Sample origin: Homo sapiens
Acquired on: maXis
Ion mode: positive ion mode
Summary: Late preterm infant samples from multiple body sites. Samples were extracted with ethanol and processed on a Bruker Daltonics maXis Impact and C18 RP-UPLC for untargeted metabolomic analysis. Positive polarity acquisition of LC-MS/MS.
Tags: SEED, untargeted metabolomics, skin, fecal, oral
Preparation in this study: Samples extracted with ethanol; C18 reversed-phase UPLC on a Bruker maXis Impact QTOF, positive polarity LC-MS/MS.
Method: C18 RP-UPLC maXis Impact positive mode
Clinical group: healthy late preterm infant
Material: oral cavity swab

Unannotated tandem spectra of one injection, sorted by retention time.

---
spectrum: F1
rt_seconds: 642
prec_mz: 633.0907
mz_array: [630.107,629.775,629.438,563.384,423.197,307.107,249.066,232.117,203.096,174.075]
intensity_array: [594,1000,996,257,253,286,375,294,320,406]

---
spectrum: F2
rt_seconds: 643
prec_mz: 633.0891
mz_array: [630.106,629.774,629.437,621.430,563.389,307.107,249.066,232.117,203.096,174.074]
intensity_array: [412,1000,927,289,250,266,329,292,313,354]

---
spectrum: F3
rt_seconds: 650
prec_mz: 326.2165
mz_array: [279.904,261.895,256.888,251.910,243.883,238.878,235.897,233.900,228.894,116.973]
intensity_array: [357,721,408,490,345,560,493,1000,704,458]

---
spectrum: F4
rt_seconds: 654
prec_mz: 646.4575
mz_array: [621.417,563.381,505.336,447.293,232.113,203.092,175.134,174.073,155.080,117.092]
intensity_array: [683,855,695,1000,890,596,610,553,912,841]

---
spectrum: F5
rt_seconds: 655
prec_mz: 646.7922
mz_array: [621.417,563.376,505.333,447.295,438.288,389.247,232.112,203.093,175.133,174.072]
intensity_array: [928,960,725,835,1000,760,984,769,825,782]

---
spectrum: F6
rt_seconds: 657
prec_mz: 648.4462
mz_array: [648.445,621.418,563.375,505.334,447.292,389.253,337.105,232.114,203.093,174.072]
intensity_array: [1000,121,123,124,140,131,110,127,133,102]

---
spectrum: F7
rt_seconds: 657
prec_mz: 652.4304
mz_array: [649.450,649.111,648.780,365.151,337.105,261.135,249.063,232.115,203.093,174.074]
intensity_array: [526,756,833,342,1000,468,477,588,368,546]

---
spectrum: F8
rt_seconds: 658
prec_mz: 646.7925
mz_array: [621.419,563.379,505.336,447.293,409.268,389.253,232.113,175.132,174.071,117.091]
intensity_array: [735,723,817,1000,597,706,546,553,531,674]

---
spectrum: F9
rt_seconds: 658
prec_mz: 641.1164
mz_array: [621.419,563.377,505.334,496.332,447.293,438.290,409.267,389.252,175.133,117.092]
intensity_array: [650,744,799,465,1000,577,480,809,551,957]

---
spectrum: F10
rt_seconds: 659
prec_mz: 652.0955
mz_array: [649.448,649.114,648.778,648.445,563.378,337.105,249.062,232.114,203.093,174.072]
intensity_array: [218,641,1000,804,115,304,115,155,120,177]

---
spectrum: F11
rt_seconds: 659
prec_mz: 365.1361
mz_array: [365.136,243.100]
intensity_array: [1000,88]

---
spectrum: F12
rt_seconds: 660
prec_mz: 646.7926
mz_array: [621.420,563.378,505.336,467.310,447.292,438.290,409.268,389.251,380.248,117.091]
intensity_array: [712,704,920,461,1000,530,457,802,584,500]

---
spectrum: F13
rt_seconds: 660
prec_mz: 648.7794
mz_array: [648.780,621.420,563.378,505.334,467.308,447.294,438.286,409.268,389.252,337.105]
intensity_array: [1000,167,161,153,123,191,122,132,131,179]

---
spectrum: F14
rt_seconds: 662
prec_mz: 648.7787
mz_array: [648.778,621.416,563.377,505.335,467.310,447.292,409.269,389.251,337.105,174.073]
intensity_array: [1000,166,193,190,156,217,124,177,270,108]

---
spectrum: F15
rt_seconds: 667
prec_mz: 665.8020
mz_array: [447.294,411.211,339.166,338.277,337.274,337.168,263.240,232.114,155.079,117.091]
intensity_array: [187,219,193,183,1000,430,171,148,173,200]

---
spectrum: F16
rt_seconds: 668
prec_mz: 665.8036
mz_array: [621.422,505.334,447.293,411.211,339.169,338.273,337.275,337.167,263.236,232.113]
intensity_array: [214,176,205,150,170,200,1000,342,180,202]

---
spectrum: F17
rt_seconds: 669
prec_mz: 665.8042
mz_array: [621.413,505.339,467.311,447.292,438.285,389.250,337.273,337.169,175.131,117.091]
intensity_array: [412,632,476,824,613,680,1000,598,414,565]

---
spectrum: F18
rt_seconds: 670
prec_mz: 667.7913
mz_array: [667.792,621.417,563.374,505.336,467.309,447.293,438.293,409.267,337.274,337.165]
intensity_array: [1000,125,136,137,99,147,98,134,187,102]

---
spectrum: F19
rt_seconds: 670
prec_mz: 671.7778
mz_array: [668.790,668.463,668.127,667.788,423.187,365.148,307.104,249.061,232.115,209.033]
intensity_array: [446,626,1000,191,171,193,202,274,257,179]

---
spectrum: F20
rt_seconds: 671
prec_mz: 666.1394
mz_array: [621.418,563.375,505.331,467.309,447.292,438.288,409.265,389.250,186.124,117.091]
intensity_array: [752,740,822,542,854,604,514,1000,488,729]

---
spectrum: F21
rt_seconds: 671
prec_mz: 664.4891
mz_array: [621.416,563.374,505.334,467.308,447.293,438.291,409.268,389.249,175.133,117.091]
intensity_array: [633,751,797,556,1000,510,465,743,509,588]

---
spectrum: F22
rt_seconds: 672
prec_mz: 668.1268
mz_array: [668.126,621.420,563.377,505.336,467.308,447.292,438.287,389.251,380.246,117.092]
intensity_array: [1000,167,130,158,110,182,166,183,91,111]

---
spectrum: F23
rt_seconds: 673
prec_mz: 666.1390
mz_array: [621.417,563.376,505.334,447.293,438.287,409.268,389.251,380.248,175.133,117.091]
intensity_array: [572,692,723,1000,585,504,709,448,436,616]

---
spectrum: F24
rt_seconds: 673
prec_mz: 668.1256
mz_array: [668.125,621.420,563.379,505.335,467.309,447.292,438.289,409.268,389.251,117.091]
intensity_array: [1000,135,129,150,132,170,109,129,118,121]

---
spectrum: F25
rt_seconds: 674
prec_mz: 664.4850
mz_array: [621.419,563.377,505.335,467.310,447.293,438.288,409.268,389.251,380.245,117.091]
intensity_array: [896,819,968,601,1000,873,815,890,588,828]

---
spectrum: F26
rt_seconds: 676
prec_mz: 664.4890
mz_array: [621.418,563.375,505.332,467.308,447.292,438.289,409.267,389.251,175.133,117.091]
intensity_array: [714,703,807,603,1000,616,627,836,515,559]

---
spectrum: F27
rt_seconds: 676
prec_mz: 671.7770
mz_array: [669.136,668.795,668.459,668.126,667.792,563.379,261.133,232.112,203.092,174.073]
intensity_array: [106,397,838,1000,139,85,111,97,105,100]

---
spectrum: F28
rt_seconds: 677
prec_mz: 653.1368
mz_array: [447.294,338.108,337.103,175.134,157.122,137.107,117.091,115.076,108.087,87.045]
intensity_array: [220,199,1000,323,155,247,271,202,320,159]

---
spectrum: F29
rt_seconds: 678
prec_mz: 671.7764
mz_array: [669.127,668.797,668.460,668.127,667.793,621.416,365.148,249.063,203.094,174.072]
intensity_array: [85,370,770,1000,155,81,85,73,81,102]

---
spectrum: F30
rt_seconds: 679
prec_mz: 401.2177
mz_array: [399.307,354.180,353.678,353.178,352.680,344.665,264.104,248.069,191.143,147.115]
intensity_array: [1000,306,437,276,963,130,217,237,172,213]

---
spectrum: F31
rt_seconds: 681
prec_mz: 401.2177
mz_array: [399.310,353.678,353.180,352.679,344.665,264.103,250.065,248.070,191.143,147.116]
intensity_array: [840,474,317,1000,141,279,129,269,216,267]

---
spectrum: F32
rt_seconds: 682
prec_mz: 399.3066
mz_array: [399.307,353.683,353.182,352.681,271.108,264.104,248.072,246.089,147.116,115.964]
intensity_array: [1000,44,47,242,61,35,64,40,99,53]

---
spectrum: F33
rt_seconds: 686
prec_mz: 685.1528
mz_array: [679.460,621.416,563.375,505.332,447.293,438.288,389.252,380.244,175.133,117.091]
intensity_array: [597,1000,595,897,787,648,786,638,670,628]

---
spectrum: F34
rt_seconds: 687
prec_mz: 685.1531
mz_array: [679.463,621.418,563.375,505.334,496.334,447.292,438.289,409.269,389.253,117.091]
intensity_array: [864,563,641,674,603,1000,658,799,765,684]

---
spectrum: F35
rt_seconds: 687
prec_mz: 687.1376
mz_array: [687.139,679.456,621.417,505.336,467.309,447.294,438.290,409.268,389.250,380.245]
intensity_array: [1000,99,93,102,73,128,87,101,89,81]

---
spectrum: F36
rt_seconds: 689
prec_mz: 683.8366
mz_array: [679.464,621.420,563.378,505.334,467.308,447.295,438.291,409.268,389.250,117.091]
intensity_array: [949,1000,779,692,720,852,644,729,706,826]

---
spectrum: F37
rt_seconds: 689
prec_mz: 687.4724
mz_array: [687.475,679.458,621.417,563.375,505.334,467.310,447.294,438.287,409.268,389.251]
intensity_array: [1000,164,145,125,138,155,151,123,133,152]

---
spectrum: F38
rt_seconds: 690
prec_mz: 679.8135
mz_array: [621.421,563.376,505.335,447.294,438.292,380.247,365.135,337.105,175.132,117.090]
intensity_array: [236,231,314,352,219,220,1000,567,229,306]

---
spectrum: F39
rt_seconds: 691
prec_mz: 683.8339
mz_array: [679.458,621.418,563.377,505.336,467.311,447.294,438.290,409.264,380.243,117.091]
intensity_array: [680,739,805,842,622,1000,855,663,632,764]

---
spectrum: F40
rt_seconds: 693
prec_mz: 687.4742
mz_array: [687.474,679.463,621.417,563.374,505.336,467.311,447.294,438.287,409.269,389.254]
intensity_array: [1000,178,130,116,126,145,166,124,149,138]

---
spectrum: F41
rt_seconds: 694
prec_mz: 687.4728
mz_array: [687.473,679.460,621.416,505.332,467.310,447.295,438.287,409.267,389.251,117.091]
intensity_array: [1000,151,161,123,129,147,137,152,129,129]

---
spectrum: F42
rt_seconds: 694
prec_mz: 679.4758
mz_array: [621.417,505.331,467.307,447.292,438.288,409.265,365.135,337.105,175.133,117.091]
intensity_array: [381,386,309,415,293,394,1000,474,351,457]

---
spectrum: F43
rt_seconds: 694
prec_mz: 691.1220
mz_array: [688.475,688.141,687.808,687.474,687.136,679.459,261.134,249.065,232.114,174.073]
intensity_array: [158,438,905,1000,234,114,111,93,86,127]

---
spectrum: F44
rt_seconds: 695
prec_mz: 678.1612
mz_array: [505.330,467.311,447.290,438.287,409.267,389.248,365.137,337.103,175.132,117.090]
intensity_array: [350,365,365,314,297,260,1000,511,258,344]

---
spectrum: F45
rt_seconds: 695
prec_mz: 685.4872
mz_array: [679.463,621.419,563.376,505.335,447.292,438.289,409.266,389.251,175.133,117.091]
intensity_array: [771,763,746,840,1000,845,680,841,659,765]

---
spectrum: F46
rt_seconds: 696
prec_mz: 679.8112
mz_array: [621.421,505.335,467.310,447.292,438.290,389.250,365.136,337.106,175.133,117.091]
intensity_array: [308,337,300,441,307,475,1000,445,337,503]

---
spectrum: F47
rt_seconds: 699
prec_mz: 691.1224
mz_array: [688.480,688.137,687.806,687.474,687.137,621.426,337.272,249.062,232.114,203.092]
intensity_array: [197,496,723,1000,133,122,147,203,151,132]

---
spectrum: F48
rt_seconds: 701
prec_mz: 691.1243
mz_array: [688.142,687.807,687.473,687.136,679.469,621.419,563.373,539.276,339.295,203.095]
intensity_array: [413,636,1000,148,105,112,97,101,95,106]

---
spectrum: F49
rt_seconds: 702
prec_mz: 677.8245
mz_array: [621.414,505.337,447.289,438.287,389.247,366.141,365.136,337.106,175.133,117.092]
intensity_array: [91,133,219,94,122,123,1000,458,99,147]

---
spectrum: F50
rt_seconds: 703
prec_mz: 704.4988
mz_array: [563.381,505.341,447.297,438.288,409.265,389.251,380.252,365.136,117.093,115.076]
intensity_array: [177,147,259,223,207,157,195,1000,167,181]

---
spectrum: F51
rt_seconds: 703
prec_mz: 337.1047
mz_array: [337.105,335.181,241.180,189.006,169.017,167.039,133.978,131.002,115.964,95.085]
intensity_array: [1000,305,48,48,52,69,66,62,130,50]

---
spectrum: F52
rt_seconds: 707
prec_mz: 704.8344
mz_array: [679.460,621.419,525.347,505.335,467.307,447.292,438.288,365.135,175.131,117.090]
intensity_array: [512,426,348,455,438,489,356,1000,348,389]

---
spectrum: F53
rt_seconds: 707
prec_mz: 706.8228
mz_array: [706.820,679.457,505.334,467.310,447.294,438.291,409.265,389.254,380.247,365.137]
intensity_array: [1000,145,155,141,118,175,112,107,128,287]

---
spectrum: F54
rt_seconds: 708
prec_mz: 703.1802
mz_array: [679.463,621.414,505.335,467.309,447.292,438.288,409.268,389.251,365.136,117.091]
intensity_array: [802,907,757,780,1000,960,772,776,843,797]

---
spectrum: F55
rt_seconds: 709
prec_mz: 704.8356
mz_array: [679.459,621.419,563.375,505.335,467.313,447.292,438.286,409.268,365.136,117.090]
intensity_array: [811,694,579,780,583,708,566,584,1000,663]

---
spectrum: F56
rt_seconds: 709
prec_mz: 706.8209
mz_array: [706.820,679.463,467.309,447.293,438.292,409.269,389.252,380.247,365.137,117.091]
intensity_array: [1000,127,100,120,119,99,101,114,197,130]

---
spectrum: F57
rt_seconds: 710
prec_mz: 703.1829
mz_array: [679.459,563.381,525.354,496.327,467.309,447.291,438.290,409.267,389.251,186.124]
intensity_array: [943,659,659,663,842,992,857,720,1000,640]

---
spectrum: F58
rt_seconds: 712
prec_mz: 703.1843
mz_array: [679.460,621.418,525.353,505.335,496.331,467.311,447.292,438.291,409.269,389.251]
intensity_array: [788,859,738,820,845,863,1000,914,840,751]

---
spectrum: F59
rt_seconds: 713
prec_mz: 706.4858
mz_array: [706.486,679.459,621.419,563.379,467.310,447.292,438.288,409.267,389.250,365.137]
intensity_array: [1000,72,72,64,79,81,85,67,64,74]

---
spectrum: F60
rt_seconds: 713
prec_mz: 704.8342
mz_array: [679.460,621.418,563.377,505.336,496.332,467.307,447.292,438.289,409.269,365.137]
intensity_array: [811,641,653,796,606,853,1000,744,708,708]

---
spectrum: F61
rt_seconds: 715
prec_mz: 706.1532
mz_array: [706.152,679.461,621.416,505.333,496.329,467.310,447.294,438.287,409.267,365.135]
intensity_array: [1000,77,68,77,70,70,83,87,75,80]

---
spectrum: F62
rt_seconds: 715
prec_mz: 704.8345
mz_array: [679.461,621.419,505.337,496.330,467.308,447.292,438.287,409.267,389.249,365.136]
intensity_array: [939,733,695,714,836,1000,806,810,734,915]

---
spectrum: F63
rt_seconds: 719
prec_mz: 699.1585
mz_array: [679.461,621.417,505.334,496.333,447.292,438.290,409.267,389.252,175.133,117.091]
intensity_array: [707,754,802,688,842,1000,748,772,677,792]

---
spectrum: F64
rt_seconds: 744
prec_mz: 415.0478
mz_array: [283.026,240.002,239.000,212.983,195.010,168.993,150.984,150.061,149.060,105.034]
intensity_array: [265,48,139,108,56,46,76,51,1000,248]

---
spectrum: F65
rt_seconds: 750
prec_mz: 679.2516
mz_array: [399.076,391.084,367.141,366.140,365.136,339.111,338.108,337.104,337.040,243.098]
intensity_array: [16,18,38,201,1000,18,106,544,18,15]
